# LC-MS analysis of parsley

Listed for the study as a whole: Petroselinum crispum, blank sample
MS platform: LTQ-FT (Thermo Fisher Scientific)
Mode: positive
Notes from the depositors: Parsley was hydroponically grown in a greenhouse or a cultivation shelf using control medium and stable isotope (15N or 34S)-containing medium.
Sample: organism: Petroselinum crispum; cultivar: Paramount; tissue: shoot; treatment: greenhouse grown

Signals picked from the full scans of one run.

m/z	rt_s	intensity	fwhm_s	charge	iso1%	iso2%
650.0340	805	5.6e4	26	-	-	-
480.4614	805	4.6e4	22	-	-	-
231.0261	805	3.3e4	15	-	-	-
442.0273	805	3.0e4	28	-	-	-
588.0976	807	4.9e4	11	-	-	-
630.1082	809	8.0e4	13	1	14	-
690.6565	809	4.4e4	24	-	-	-
234.0971	811	7.0e4	9	-	-	-
231.0265	811	4.1e4	9	-	-	-
210.0971	811	2.6e4	15	-	-	-
1381.2116	813	3.4e4	16	-	-	-
613.8982	813	3.3e4	13	-	-	-
442.0085	813	2.5e4	9	-	-	-
581.5837	815	5.1e4	8	-	-	-
526.1975	815	5.0e4	11	-	-	-
650.0024	815	4.4e4	8	-	-	-
480.4417	815	3.5e4	6	-	-	-
255.0974	815	3.4e4	13	-	-	-
338.1078	815	3.2e4	13	-	-	-
552.5062	815	2.9e4	8	-	-	-
225.0604	817	4.0e4	13	-	-	-
526.2190	818	5.1e4	12	-	-	-
207.0488	818	4.5e4	13	-	-	-
358.0799	820	4.2e4	11	-	-	-
581.6044	822	7.2e4	11	-	-	-
207.0497	822	5.8e4	16	-	-	-
613.9149	822	5.3e4	20	-	-	-
480.4558	822	4.8e4	24	-	-	-
361.1531	822	4.7e4	23	-	-	-
256.0806	822	3.7e4	5	-	-	-
442.0197	822	3.1e4	19	-	-	-
487.0691	826	6.5e4	10	-	-	-
526.2048	826	5.8e4	12	-	-	-
650.0121	826	5.6e4	10	-	-	-
613.9028	826	4.3e4	19	-	-	-
480.4481	826	4.1e4	25	-	-	-
442.0135	826	2.9e4	23	-	-	-
581.5946	827	6.2e4	9	-	-	-
580.1535	827	5.1e4	10	-	-	-
690.6405	827	3.8e4	7	-	-	-
850.0112	827	2.7e4	10	-	-	-
346.1699	829	2.9e4	6	-	-	-
885.2473	830	4.1e4	10	-	-	-
367.0996	830	3.3e4	13	-	-	-
552.5074	830	3.3e4	12	-	-	-
581.5757	830	2.9e4	5	-	-	-
864.3175	832	9.6e4	8	1	31	-
1047.3005	832	3.4e4	9	-	-	-
270.1182	832	3.2e4	26	-	-	-
667.2283	832	2.7e4	12	-	-	-
372.1495	832	2.5e4	10	-	-	-
622.2182	834	1.3e5	7	1	26	-
643.1474	834	7.9e4	7	-	-	-
459.1107	834	6.9e4	9	-	-	-
685.2388	834	6.8e4	9	-	-	-
234.0969	834	5.3e4	5	-	-	-
1026.3702	834	5.3e4	7	1	34	-
820.3275	834	4.7e4	7	-	-	-
343.1230	834	3.6e4	17	-	-	-
732.2760	834	3.3e4	7	-	-	-
753.2052	834	2.9e4	8	-	-	-
346.1704	834	2.8e4	9	-	-	-
587.1812	834	2.7e4	9	-	-	-
641.2492	835	9.8e4	7	-	-	-
526.2126	835	9.0e4	28	-	-	-
650.0234	835	8.6e4	25	-	-	-
329.1437	835	8.5e4	10	-	-	-
552.5241	835	5.6e4	22	-	-	-
409.2810	835	3.4e4	13	-	-	-
645.1629	837	8.2e4	13	-	-	-
638.2133	837	7.8e4	13	-	-	-
613.9134	837	7.2e4	25	-	-	-
662.2134	837	6.4e4	6	-	-	-
480.4590	837	6.0e4	18	-	-	-
442.0220	837	4.1e4	20	-	-	-
334.8681	837	2.8e4	15	-	-	-
613.9259	839	1.1e5	8	-	-	-
348.0701	839	1.1e5	6	-	-	-
342.1755	839	1.1e5	8	-	-	-
736.7093	839	9.0e4	8	-	-	-
354.1391	839	8.5e4	8	-	-	-
637.2180	839	8.2e4	6	-	-	-
409.2863	839	7.2e4	10	-	-	-
621.1867	839	7.1e4	10	1	21	-
334.8720	839	6.0e4	11	-	-	-
381.0605	839	5.5e4	8	-	-	-
356.4762	839	5.3e4	10	-	-	-
312.1651	839	4.7e4	8	-	-	-
622.2545	839	4.7e4	10	-	-	-
356.1180	839	4.5e4	17	-	-	-
242.1232	839	4.2e4	10	-	-	-
177.0387	839	4.0e4	10	-	-	-
460.4416	839	3.6e4	11	-	-	-
358.1705	839	3.0e4	8	-	-	-
613.9368	840	1.3e5	13	-	-	-
480.4770	840	1.3e5	10	-	-	-
570.1709	840	1.2e5	6	-	-	-
482.1071	840	1.1e5	10	-	-	-
914.2902	840	1.1e5	8	1	42	-
294.1182	840	1.0e5	6	-	-	-
380.1661	840	1.0e5	6	-	-	-
928.2689	840	9.9e4	8	1	37	-
738.2676	840	9.7e4	6	1	42	-
526.2293	840	7.6e4	13	-	-	-
548.2545	840	7.3e4	8	-	-	-
762.2652	840	7.2e4	8	-	-	-
581.6370	840	6.8e4	11	-	-	-
390.1391	840	6.5e4	4	-	-	-
480.4720	840	5.9e4	8	-	-	-
1004.6088	840	5.7e4	8	-	-	-
400.2174	840	5.7e4	6	-	-	-
750.1855	840	5.7e4	6	-	-	-
630.1803	840	5.5e4	6	-	-	-
952.2690	840	5.4e4	8	-	-	-
444.2071	840	5.4e4	6	-	-	-
722.2704	840	5.4e4	8	-	-	-
613.9514	840	5.3e4	12	-	-	-
356.4848	840	5.2e4	10	-	-	-
381.0698	840	4.8e4	10	-	-	-
442.0439	840	4.7e4	10	-	-	-
310.1494	840	4.7e4	8	-	-	-
502.3053	840	4.6e4	17	-	-	-
343.1425	840	4.6e4	10	-	-	-
381.0653	840	4.4e4	11	-	-	-
409.2914	840	4.3e4	15	-	-	-
394.6701	840	3.1e4	13	-	-	-
425.0299	840	2.9e4	13	-	-	-
177.0393	840	2.9e4	13	-	-	-
368.1551	840	2.8e4	13	-	-	-
315.7422	840	2.7e4	13	-	-	-
356.1911	842	1.2e5	8	-	-	-
480.4660	842	1.1e5	17	-	-	-
690.6577	842	1.0e5	13	-	-	-
736.6985	842	1.0e5	17	-	-	-
576.2066	842	9.4e4	6	-	-	-
316.1600	842	9.0e4	13	-	-	-
1381.2638	842	9.0e4	17	-	-	-
552.5347	842	8.6e4	15	-	-	-
850.0324	842	8.0e4	13	-	-	-
338.1444	842	7.8e4	6	-	-	-
398.2017	842	7.6e4	10	-	-	-
613.1589	842	7.6e4	8	-	-	-
340.1237	842	7.5e4	8	-	-	-
442.0278	842	7.5e4	11	-	-	-
300.1651	842	6.5e4	10	-	-	-
736.2060	842	5.8e4	6	-	-	-
789.3169	842	4.9e4	20	-	-	-
546.2020	842	4.7e4	6	-	-	-
315.7363	842	4.6e4	11	-	-	-
1227.7968	842	4.4e4	22	-	-	-
812.2580	842	4.4e4	8	-	-	-
502.2125	842	4.4e4	6	-	-	-
920.8641	842	4.3e4	15	-	-	-
314.1441	842	3.9e4	13	-	-	-
307.0830	842	3.6e4	10	-	-	-
252.1077	842	3.5e4	11	-	-	-
381.0505	842	3.1e4	15	-	-	-
425.0919	842	2.8e4	10	-	-	-
315.7292	842	2.6e4	35	-	-	-
448.2020	842	2.6e4	10	-	-	-
581.5837	843	1.1e5	15	-	-	-
650.0011	843	1.0e5	11	-	-	-
356.1547	843	7.8e4	11	-	-	-
552.5051	843	6.7e4	9	-	-	-
339.0919	843	5.6e4	15	-	-	-
442.0051	843	5.0e4	8	-	-	-
284.0976	843	3.9e4	10	-	-	-
307.0787	843	3.9e4	10	-	-	-
305.0268	843	3.2e4	13	-	-	-
356.4649	843	2.8e4	10	-	-	-
460.2021	845	7.3e4	20	-	-	-
650.2064	845	7.0e4	16	1	31	-
409.2755	845	3.7e4	18	-	-	-
284.0970	845	3.1e4	17	-	-	-
334.8663	845	2.8e4	22	-	-	-
335.0735	845	2.7e4	16	-	-	-
377.0476	845	2.7e4	15	-	-	-
183.0859	847	8.4e4	19	-	-	-
354.1392	847	2.6e4	8	-	-	-
446.1500	847	2.6e4	13	-	-	-
581.5985	849	9.4e4	15	-	-	-
356.4689	849	3.7e4	18	-	-	-
334.8649	849	3.5e4	35	-	-	-
381.0539	849	3.0e4	31	-	-	-
226.0920	849	2.9e4	7	-	-	-
222.0605	850	6.4e4	8	-	-	-
356.4707	850	2.6e4	28	-	-	-
322.1130	852	1.3e5	20	1	17	-
649.9749	852	5.7e4	10	-	-	-
480.4208	852	3.9e4	12	-	-	-
344.0907	852	3.0e4	24	-	-	-
237.0604	853	1.3e5	9	1	8	-
183.0862	853	9.8e4	11	-	-	-
581.5651	853	6.1e4	7	-	-	-
526.1796	853	5.8e4	9	-	-	-
649.9840	853	5.3e4	5	-	-	-
480.4260	853	4.1e4	9	-	-	-
581.5830	855	6.0e4	9	-	-	-
650.0032	855	5.2e4	7	-	-	-
526.1957	855	5.0e4	17	-	-	-
480.4411	855	3.8e4	8	-	-	-
736.6677	855	3.7e4	7	-	-	-
581.5955	857	5.7e4	17	-	-	-
526.2056	857	4.9e4	15	-	-	-
613.9047	857	4.3e4	12	-	-	-
552.5157	857	3.0e4	14	-	-	-
526.2124	859	5.2e4	15	-	-	-
649.2174	859	4.0e4	22	1	20	-
736.6861	859	3.8e4	10	-	-	-
690.6499	859	3.3e4	10	-	-	-
242.9900	861	1.2e5	26	1	10	10
581.6025	861	5.7e4	15	-	-	-
650.0285	861	4.8e4	21	-	-	-
552.5226	861	3.0e4	14	-	-	-
666.2443	861	2.7e4	37	1	29	-
183.0860	863	8.1e4	24	1	9	-
447.0167	863	5.6e4	19	1	22	-
564.1763	865	1.3e5	28	1	25	-
585.1055	865	1.2e5	28	1	23	-
581.5736	865	2.8e4	14	-	-	-
526.1882	865	2.7e4	17	-	-	-
526.2216	871	4.5e4	13	-	-	-
480.4649	871	3.1e4	13	-	-	-
736.7001	871	2.8e4	19	-	-	-
354.0849	873	3.2e4	17	-	-	-
581.6334	876	3.1e4	7	-	-	-
650.0603	876	3.0e4	13	-	-	-
183.0862	880	6.1e4	19	-	-	-
581.6268	880	4.2e4	26	-	-	-
526.2345	880	3.8e4	19	-	-	-
650.0522	880	3.8e4	11	-	-	-
526.2399	882	3.2e4	13	-	-	-
581.6188	884	3.4e4	10	-	-	-
526.2272	884	3.4e4	12	-	-	-
183.0862	886	6.5e4	33	-	-	-
492.1739	887	6.1e4	21	1	18	-
526.2194	887	3.8e4	17	-	-	-
581.6082	887	3.7e4	10	-	-	-
723.1946	887	3.5e4	46	-	-	-
650.0308	887	3.3e4	8	-	-	-
704.2233	887	3.2e4	66	-	-	-
613.9185	887	2.8e4	10	-	-	-
480.4621	887	2.6e4	14	-	-	-
361.1530	891	3.5e4	30	-	-	-
581.5884	891	3.4e4	8	-	-	-
650.0043	891	3.0e4	15	-	-	-
702.2653	897	4.5e4	73	1	33	-
581.6162	897	4.2e4	13	-	-	-
230.9900	897	3.5e4	7	-	-	-
613.9259	897	2.8e4	13	-	-	-
680.2233	901	3.1e4	55	1	32	-
526.2070	902	3.6e4	15	-	-	-
650.0180	902	3.4e4	13	-	-	-
589.0691	908	4.0e4	54	1	23	-
581.6080	908	3.5e4	8	-	-	-
526.2181	908	3.3e4	10	-	-	-
210.0602	911	6.6e4	16	1	9	-
552.1765	911	4.6e4	54	-	-	-
230.9901	913	1.1e5	16	-	-	-
526.2320	913	3.6e4	19	-	-	-
650.0413	913	3.3e4	21	-	-	-
480.4723	913	2.7e4	17	-	-	-
183.0861	915	5.2e4	16	-	-	-
573.1060	915	4.6e4	48	-	-	-
581.6289	917	3.3e4	15	-	-	-
210.0606	919	1.3e5	37	1	8	-
230.9900	919	1.1e5	19	1	8	10
650.0547	919	3.1e4	15	-	-	-
588.0612	923	2.8e4	9	-	-	-
210.0608	924	1.3e5	11	1	7	-
423.0168	924	5.8e4	33	1	17	-
438.9800	924	4.3e4	37	1	15	-
183.0861	926	5.5e4	25	-	-	-
581.6121	926	4.0e4	23	-	-	-
526.2233	926	3.5e4	13	-	-	-
613.9227	926	2.8e4	25	-	-	-
480.4654	926	2.7e4	13	-	-	-
650.0323	927	3.5e4	25	-	-	-
230.9901	929	1.0e5	25	-	-	-
437.9723	932	5.8e4	8	-	-	-
588.0611	932	3.3e4	10	-	-	-
581.6270	944	2.6e4	11	-	-	-
581.6059	949	3.2e4	22	-	-	-
526.2163	949	2.9e4	36	-	-	-
210.0607	951	6.3e4	18	-	-	-
183.0858	959	5.6e4	69	-	-	-
230.9901	959	2.8e4	22	-	-	-
210.0607	965	3.6e4	22	-	-	-
183.0861	977	5.9e4	77	-	-	-
581.6133	986	2.6e4	31	-	-	-
183.0858	1024	4.9e4	84	-	-	-
183.0862	1045	4.4e4	76	-	-	-
183.0862	1106	3.9e4	29	-	-	-
524.1968	1116	2.7e4	86	-	-	-
183.0856	1149	3.5e4	28	-	-	-
183.0858	1175	3.6e4	12	1	12	-
183.0862	1184	3.8e4	35	1	8	-
480.2068	1196	2.7e4	23	1	25	-
522.2022	1215	5.0e4	17	1	19	-
480.2069	1227	3.7e4	16	1	23	-
316.1599	1229	8.2e4	16	1	13	-
570.1709	1233	1.2e5	6	-	-	-
607.2076	1233	1.1e5	7	1	28	-
914.2906	1233	8.0e4	6	-	-	-
624.2338	1233	7.9e4	7	1	22	-
928.2699	1233	7.8e4	6	-	-	-
386.1476	1233	6.7e4	6	-	-	-
448.1844	1233	5.7e4	7	-	-	-
581.6231	1233	5.0e4	9	-	-	-
348.0700	1233	4.9e4	7	-	-	-
356.1184	1233	4.8e4	7	-	-	-
638.2134	1233	4.6e4	9	1	24	-
650.0420	1233	4.6e4	19	-	-	-
526.2304	1233	4.6e4	9	-	-	-
183.0859	1233	4.0e4	21	1	7	-
183.0860	1233	3.4e4	28	1	9	-
263.0872	1233	3.4e4	7	-	-	-
613.9320	1233	3.3e4	12	-	-	-
480.4722	1233	3.3e4	7	-	-	-
690.6668	1233	2.9e4	17	-	-	-
339.0918	1233	2.8e4	7	-	-	-
552.5422	1233	2.7e4	8	-	-	-
1105.0529	1233	2.6e4	19	-	-	-
738.2588	1235	5.4e4	6	-	-	-
544.1809	1235	3.1e4	11	-	-	-
254.1232	1235	2.8e4	8	-	-	-
581.6099	1239	3.1e4	13	-	-	-
526.2240	1239	2.7e4	46	-	-	-
183.0861	1241	3.8e4	40	1	8	-
222.0607	1241	3.7e4	6	1	16	-
386.1076	1244	1.1e5	13	1	17	-
222.0607	1244	7.5e4	10	1	7	-
210.0598	1244	2.7e4	9	1	16	-
581.6244	1244	2.6e4	20	-	-	-
210.0607	1246	8.2e4	8	1	5	-
336.1285	1246	2.7e4	13	1	14	-
374.1078	1250	6.2e4	16	1	15	-
324.1285	1252	4.0e4	12	1	12	-
437.9723	1256	6.8e4	14	-	-	-
314.1442	1256	5.1e4	16	1	14	-
478.1912	1256	3.9e4	18	1	23	-
183.0855	1262	2.9e4	12	-	-	-
332.1336	1267	1.2e5	16	1	13	-
183.0862	1273	2.9e4	12	-	-	-
370.2068	1285	3.3e4	21	1	18	-
420.1859	1285	2.9e4	19	1	20	-
256.1389	1285	2.7e4	23	1	13	-
183.0856	1285	2.7e4	15	-	-	-
183.0859	1328	3.4e4	52	1	9	-
307.0830	1345	3.2e4	41	2	21	-
226.1283	1351	2.6e4	16	-	-	-
183.0862	1353	2.8e4	29	1	10	-
307.0787	1376	2.7e4	38	-	-	-
183.0863	1384	2.9e4	15	-	-	-
183.0862	1429	2.8e4	34	-	-	-
581.6358	1454	2.6e4	8	-	-	-
496.2744	1456	2.7e4	26	-	-	-
650.0351	1460	3.1e4	20	-	-	-
368.1547	1462	7.8e4	18	1	18	-
384.2222	1462	4.5e4	14	1	20	-
526.2216	1462	3.2e4	20	-	-	-
526.2131	1466	3.3e4	10	-	-	-
650.0229	1466	3.2e4	18	-	-	-
382.2067	1470	7.2e4	14	1	12	-
444.2433	1470	5.2e4	24	1	25	-
581.6138	1470	3.2e4	24	-	-	-
581.6192	1478	2.8e4	26	-	-	-
526.2269	1478	2.6e4	24	-	-	-
182.0811	1490	1.1e5	14	1	11	-
182.0805	1490	1.0e5	14	1	12	-
351.1048	1490	6.5e4	26	1	14	7
572.1967	1492	3.6e4	18	1	24	-
546.2539	1492	3.4e4	18	1	26	-
494.2225	1492	2.6e4	18	1	26	-
256.1389	1494	4.3e4	12	-	-	-
358.2068	1502	5.6e4	36	1	14	-
526.2316	1506	2.7e4	22	-	-	-
650.0470	1506	2.6e4	18	-	-	-
444.2433	1514	6.8e4	22	1	21	-
581.6320	1514	2.5e4	24	-	-	-
581.6045	1516	3.7e4	16	-	-	-
613.9176	1516	2.6e4	18	-	-	-
650.0272	1518	3.4e4	24	-	-	-
526.2153	1518	3.4e4	24	-	-	-
481.1053	1528	3.8e4	68	1	19	-
183.0859	1528	2.6e4	18	-	-	-
183.0861	1532	2.6e4	19	-	-	-
351.1049	1537	5.1e4	47	1	14	9
649.2177	1537	4.9e4	12	1	29	-
666.2444	1537	4.2e4	12	1	29	-
270.1546	1541	3.6e4	21	1	10	-
358.2068	1543	6.3e4	41	1	17	-
330.1756	1543	2.8e4	25	-	-	-
358.1705	1551	7.1e4	12	1	18	-
680.2233	1553	6.7e4	10	1	21	6
663.1972	1553	3.0e4	10	1	24	-
183.0858	1555	2.6e4	50	-	-	-
394.1705	1562	4.3e4	21	1	21	-
383.1445	1582	3.0e4	12	1	13	-
422.1112	1588	3.1e4	12	1	15	-
